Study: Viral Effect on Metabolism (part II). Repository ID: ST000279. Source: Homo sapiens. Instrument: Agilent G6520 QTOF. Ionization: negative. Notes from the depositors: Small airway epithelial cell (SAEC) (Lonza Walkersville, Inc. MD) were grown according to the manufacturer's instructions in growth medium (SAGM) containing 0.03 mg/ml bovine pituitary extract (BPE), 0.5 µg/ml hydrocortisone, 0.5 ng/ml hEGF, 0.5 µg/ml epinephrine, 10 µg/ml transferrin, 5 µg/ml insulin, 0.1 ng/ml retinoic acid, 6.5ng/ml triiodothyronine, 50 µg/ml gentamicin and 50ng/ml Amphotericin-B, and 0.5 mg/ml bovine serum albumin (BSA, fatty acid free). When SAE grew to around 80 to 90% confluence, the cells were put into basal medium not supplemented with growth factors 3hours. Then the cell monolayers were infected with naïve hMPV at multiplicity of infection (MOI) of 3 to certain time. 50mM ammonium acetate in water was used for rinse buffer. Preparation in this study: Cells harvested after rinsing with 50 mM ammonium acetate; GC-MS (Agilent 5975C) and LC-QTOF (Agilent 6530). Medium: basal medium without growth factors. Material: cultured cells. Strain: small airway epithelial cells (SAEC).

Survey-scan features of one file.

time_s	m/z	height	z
1610	491.292	1.2e3	-
1610	617.362	1.2e3	-
1610	262.077	1.2e3	-
1610	492.324	1.1e3	-
1610	429.263	1.1e3	-
1610	626.383	1.1e3	-
1610	488.964	1.1e3	-
1611	276.223	3.3e3	-
1611	477.329	2.2e3	-
1611	1120.008	1.9e3	-
1611	404.232	1.7e3	-
1611	365.110	1.4e3	-
1611	255.022	1.4e3	-
1611	601.350	1.3e3	-
1611	563.353	1.3e3	-
1611	492.317	1.3e3	-
1611	564.344	1.3e3	-
1611	313.237	1.1e3	-
1612	275.107	2.1e3	-
1612	271.080	2.1e3	-
1612	1120.023	2.0e3	3
1612	445.290	1.8e3	-
1612	1088.615	1.6e3	-
1612	1120.573	1.4e3	-
1612	1120.461	1.4e3	-
1612	603.343	1.3e3	-
1612	431.272	1.3e3	-
1612	274.880	1.3e3	-
1612	650.419	1.3e3	-
1612	1008.111	1.3e3	-
1612	1008.025	1.2e3	-
1612	637.362	1.2e3	-
1612	537.335	1.2e3	-
1613	1120.134	2.3e3	-
1613	624.405	2.1e3	-
1613	417.270	1.8e3	-
1613	236.176	1.6e3	-
1613	1088.309	1.5e3	-
1613	420.257	1.4e3	-
1613	457.289	1.4e3	-
1613	548.291	1.1e3	-
1614	365.230	3.4e3	-
1614	364.238	2.5e3	-
1614	1120.238	2.1e3	-
1614	347.212	2.1e3	-
1614	497.285	2.0e3	-
1614	462.292	1.7e3	-
1614	511.285	1.4e3	-
1614	451.307	1.4e3	-
1614	457.283	1.4e3	-
1614	773.468	1.3e3	1
1614	593.334	1.2e3	-
1614	471.275	1.1e3	-
1615	444.970	3.8e3	-
1615	430.973	3.4e3	-
1615	599.378	3.3e3	1
1615	463.295	3.3e3	-
1615	583.342	3.2e3	-
1615	391.251	2.8e3	-
1615	490.304	1.6e3	-
1615	474.281	1.6e3	-
1615	199.172	1.5e3	-
1615	513.282	1.2e3	-
1616	544.965	2.9e3	-
1616	414.253	2.6e3	-
1616	494.969	2.4e3	-
1616	460.306	1.7e3	-
1616	495.282	1.4e3	-
1616	430.251	1.3e3	-
1617	594.962	3.4e3	-
1617	644.959	2.8e3	-
1617	480.970	2.3e3	-
1617	530.965	1.8e3	-
1617	262.076	1.7e3	-
1617	178.985	1.6e3	-
1617	282.252	1.6e3	-
1617	334.145	1.4e3	-
1617	637.352	1.3e3	-
1617	446.269	1.3e3	-
1617	515.280	1.3e3	-
1617	263.106	1.2e3	-
1617	478.316	1.2e3	-
1617	345.083	1.2e3	-
1618	487.283	2.6e3	-
1618	432.265	2.6e3	-
1618	409.279	2.0e3	-
1618	580.962	1.3e3	-
1618	392.241	1.3e3	-
1619	445.293	1.9e3	-
1619	663.346	1.6e3	-
1619	415.278	1.6e3	-
1619	621.355	1.2e3	-
1619	500.658	1.2e3	-
1619	401.287	1.1e3	-
1620	489.293	2.2e3	-
1620	366.227	1.2e3	-
1620	465.281	1.1e3	-
1620	495.284	1.1e3	-
1621	220.065	1.9e3	-
1622	293.178	3.9e3	-
1622	241.217	2.0e3	-
1622	287.046	1.1e3	-
1623	297.154	2.8e3	-
1623	235.111	1.2e3	-
1623	514.294	1.1e3	-
1623	350.111	1.1e3	-
1624	321.205	1.5e3	-
1624	457.272	1.4e3	-
1624	485.270	1.3e3	-
1624	464.291	1.3e3	-
1624	237.090	1.2e3	-
1625	253.069	3.2e3	-
1625	192.070	2.3e3	-
1625	483.269	1.4e3	-
1625	176.929	1.2e3	-
1625	941.519	1.1e3	-
1626	312.987	2.9e3	-
1626	470.255	2.2e3	-
1626	345.088	1.6e3	-
1626	268.156	1.1e3	-
1626	511.281	1.1e3	-
1627	174.060	3.9e3	-
1627	196.995	3.0e3	-
1627	261.127	2.0e3	-
1627	255.023	1.5e3	-
1627	445.285	1.3e3	-
1627	369.103	1.2e3	-
1627	286.097	1.2e3	-
1628	263.102	1.1e3	-
1629	471.266	1.5e3	-
1629	472.261	1.2e3	-
1630	261.129	1.3e3	-
1630	383.121	1.3e3	-
1630	490.297	1.1e3	-
1631	291.102	1.9e3	-
1631	419.265	1.5e3	-
1632	450.308	2.0e3	-
1632	341.030	1.4e3	-
1632	361.191	1.3e3	-
1632	538.326	1.1e3	-
1633	205.054	2.3e3	-
1633	415.270	1.4e3	-
1633	483.273	1.2e3	-
1634	194.938	2.8e3	-
1635	351.095	2.7e3	-
1635	499.289	1.1e3	-
1636	307.014	1.6e3	-
1636	286.100	1.5e3	-
1636	457.287	1.3e3	-
1636	130.994	1.2e3	-
1636	352.854	1.2e3	-
1636	225.078	1.2e3	-
1636	420.256	1.1e3	-
1636	430.250	1.0e3	-
1639	490.306	1.1e3	-
1639	423.095	1.1e3	-
1641	263.105	1.1e3	-
1642	477.320	1.2e3	-
1643	211.064	1.1e3	-
1645	262.075	1.7e3	-
1646	334.145	1.1e3	-
1647	195.034	1.5e3	-
1647	225.079	1.3e3	-
1647	134.974	1.1e3	-
1647	415.263	1.0e3	-
1648	241.219	1.3e3	-
1648	388.134	1.2e3	-
1649	514.673	1.3e3	-
1649	419.262	1.3e3	-
1651	365.235	1.6e3	-
1651	276.050	1.1e3	-
1652	208.937	1.9e3	-
1652	565.325	1.2e3	-
1652	132.013	1.0e3	-
1653	236.171	1.1e3	-
1655	391.245	1.7e3	-
1655	397.139	1.1e3	-
1655	241.216	1.1e3	-
1656	418.251	1.5e3	-
1657	445.284	1.2e3	-
1659	365.113	1.5e3	-
1660	241.219	1.5e3	-
1660	269.247	1.3e3	-
1660	489.296	1.2e3	-
1661	286.045	1.4e3	-
1662	248.048	1.4e3	-
1663	210.922	1.6e3	-
1663	334.144	1.1e3	-
1663	594.957	1.1e3	-
1664	450.303	1.1e3	-
1665	352.857	1.1e3	-
1666	307.010	1.8e3	-
1667	345.088	1.9e3	-
1667	268.155	1.1e3	-
1668	171.138	2.1e3	-
1668	365.109	1.8e3	-
1668	490.311	1.1e3	-
1669	237.091	1.4e3	-
1670	271.080	2.0e3	-
1670	344.996	1.8e3	-
1670	337.232	1.2e3	-
1670	297.151	1.2e3	-
1670	263.101	1.1e3	-
1670	565.327	1.1e3	-
1672	166.024	1.4e3	-
1672	255.026	1.3e3	-
1672	446.271	1.0e3	-
1673	306.077	1.2e3	-
1674	608.382	1.4e3	-
1676	210.921	1.5e3	-
1677	344.991	1.7e3	-
1678	234.924	1.5e3	-
1678	225.077	1.5e3	-
1679	391.248	1.2e3	-
1681	344.997	1.8e3	-
1681	210.926	1.6e3	-
1682	191.020	2.1e3	-
1684	255.023	1.4e3	-
1684	365.239	1.3e3	-
1685	268.156	1.1e3	-
1685	289.118	1.1e3	-
1686	592.334	1.1e3	-
1687	291.103	1.6e3	-
1687	261.126	1.1e3	-
1688	271.083	2.1e3	-
1688	463.286	1.3e3	1
1689	263.042	1.9e3	-
1689	391.243	1.3e3	-
1690	286.100	1.5e3	-
1692	248.051	1.5e3	-
1693	307.010	1.6e3	-
1694	334.144	1.3e3	-
1695	463.289	1.3e3	-
1698	347.210	1.1e3	-
1699	318.148	1.6e3	-
1699	326.018	1.1e3	-
1701	210.921	1.5e3	-
1701	134.974	1.1e3	-
1702	286.912	2.4e3	-
1702	225.078	1.7e3	-
1702	211.065	1.4e3	-
1704	459.309	1.7e3	-
1704	310.901	1.6e3	-
1705	435.286	1.3e3	-
1705	583.346	1.1e3	-
1707	307.012	2.0e3	-
1709	461.291	1.7e3	-
1710	195.036	1.6e3	-
1710	288.910	1.3e3	-
1712	448.268	1.6e3	-
1712	248.052	1.5e3	-
1712	268.155	1.1e3	-
1713	199.169	1.2e3	-
1713	334.142	1.1e3	-
1714	291.101	1.6e3	-
1714	383.119	1.2e3	-
1715	417.270	1.1e3	-
1716	263.044	1.7e3	-
1717	334.146	1.3e3	-
1717	418.257	1.1e3	-
1718	263.103	1.3e3	-
1719	210.927	1.6e3	-
1720	194.981	1.3e3	-
1720	365.249	1.2e3	-
1720	145.033	1.1e3	-
1721	352.089	1.1e3	-
1722	194.936	2.1e3	-
1722	310.904	1.1e3	-
1723	352.037	1.6e3	-
1725	423.097	1.0e3	-
1726	310.901	1.2e3	-
1729	341.029	1.9e3	-
1729	262.074	1.7e3	-
1729	475.298	1.4e3	-
1729	254.023	1.1e3	-
1731	275.107	2.3e3	-
1731	271.029	2.2e3	-
1731	248.050	1.5e3	-
1732	365.254	1.3e3	-
1732	383.123	1.2e3	-
1735	255.026	1.8e3	-
1735	211.065	1.7e3	-
1735	448.262	1.5e3	-
1736	234.050	1.3e3	-
1737	234.926	1.2e3	-
1737	369.101	1.1e3	-
1738	156.948	2.1e3	-
1739	210.927	1.4e3	-
1739	325.185	1.2e3	-
1739	276.049	1.1e3	-
1740	210.923	1.5e3	-
1740	194.059	1.1e3	-
1744	248.049	1.6e3	-
1744	234.923	1.1e3	-
1745	291.101	1.4e3	-
1745	263.103	1.2e3	-
1746	263.042	2.3e3	-
1746	351.094	2.2e3	-
1746	248.054	1.4e3	-
1746	261.126	1.1e3	-
1747	344.993	2.1e3	-
1747	191.022	1.7e3	-
1747	325.182	1.1e3	-
1748	210.923	1.3e3	-
1749	366.053	1.1e3	-
1750	194.939	2.1e3	-
1751	288.910	1.3e3	-
1752	261.057	1.5e3	-
1752	365.262	1.1e3	-
1753	447.273	2.0e3	-
1753	391.239	1.2e3	-
1753	969.002	1.1e3	-
1753	418.249	1.1e3	-
1753	194.906	1.1e3	-
1755	271.025	2.0e3	-
1756	334.142	1.1e3	-
1758	230.989	3.3e3	-
1758	307.014	1.5e3	-
1759	237.091	1.7e3	-
1759	196.997	1.7e3	-
1759	116.999	1.1e3	-
1762	195.035	1.3e3	-
1765	263.101	1.2e3	-
1765	234.050	1.1e3	-
1767	196.993	1.3e3	-
1769	365.113	1.5e3	-
1770	234.922	1.1e3	-
1773	307.010	1.7e3	-
1773	156.951	1.5e3	-
1774	318.149	1.4e3	-
1774	480.969	1.3e3	-
1776	195.036	1.1e3	-
1776	609.354	1.1e3	-
1777	186.972	1.3e3	-
1777	263.105	1.1e3	-
1778	261.129	1.1e3	-
1780	230.990	3.2e3	-
1780	248.048	1.3e3	-
1780	365.253	1.1e3	-
1781	286.102	1.9e3	-
1781	311.169	1.2e3	-
1782	271.025	2.4e3	-
1782	352.037	1.7e3	-
1782	291.102	1.4e3	-
1782	196.997	1.4e3	-
1784	448.264	1.4e3	-
1785	186.974	1.5e3	-
1787	307.014	1.8e3	-
1787	325.185	1.1e3	-
1791	344.986	2.0e3	-
1791	156.948	1.6e3	-
1791	262.072	1.5e3	-
1792	271.023	1.9e3	-
1792	248.055	1.4e3	-
1793	330.984	3.5e3	-
1794	327.016	2.2e3	-
1794	196.993	1.5e3	-
1794	234.048	1.3e3	-
1795	194.937	2.1e3	-
1796	204.913	1.2e3	-
1799	291.101	1.4e3	-
1800	263.101	1.1e3	-
1801	286.048	1.3e3	-
1802	210.924	1.4e3	-
1804	194.983	1.2e3	-
1805	366.053	1.0e3	-
1806	344.988	1.8e3	-
1807	318.148	1.3e3	-
1807	435.272	1.1e3	-
1809	156.948	1.4e3	-
1809	234.923	1.2e3	-
1810	248.050	2.0e3	-
1810	341.028	1.4e3	-
1811	271.027	1.8e3	-
1811	459.308	1.4e3	-
1815	352.090	1.1e3	-
1817	291.104	1.4e3	-
1819	365.255	1.3e3	-
1819	210.926	1.2e3	-
1819	297.152	1.2e3	-
1820	116.998	1.2e3	-
1821	341.031	1.6e3	-
1821	156.950	1.4e3	-
1822	309.004	1.1e3	-
1823	307.012	1.7e3	-
1823	473.285	1.3e3	-
1823	194.056	1.1e3	-
1824	582.366	1.0e3	-
1826	248.054	1.4e3	-
1826	286.047	1.3e3	-
1826	304.170	1.1e3	-
1826	347.013	1.1e3	-
1829	276.048	1.3e3	-
1829	204.914	1.1e3	-
1829	145.032	1.1e3	-
1831	275.219	1.1e3	-
1832	194.982	1.1e3	-
1833	196.996	1.6e3	-
1834	183.007	1.4e3	-
1834	263.101	1.1e3	-
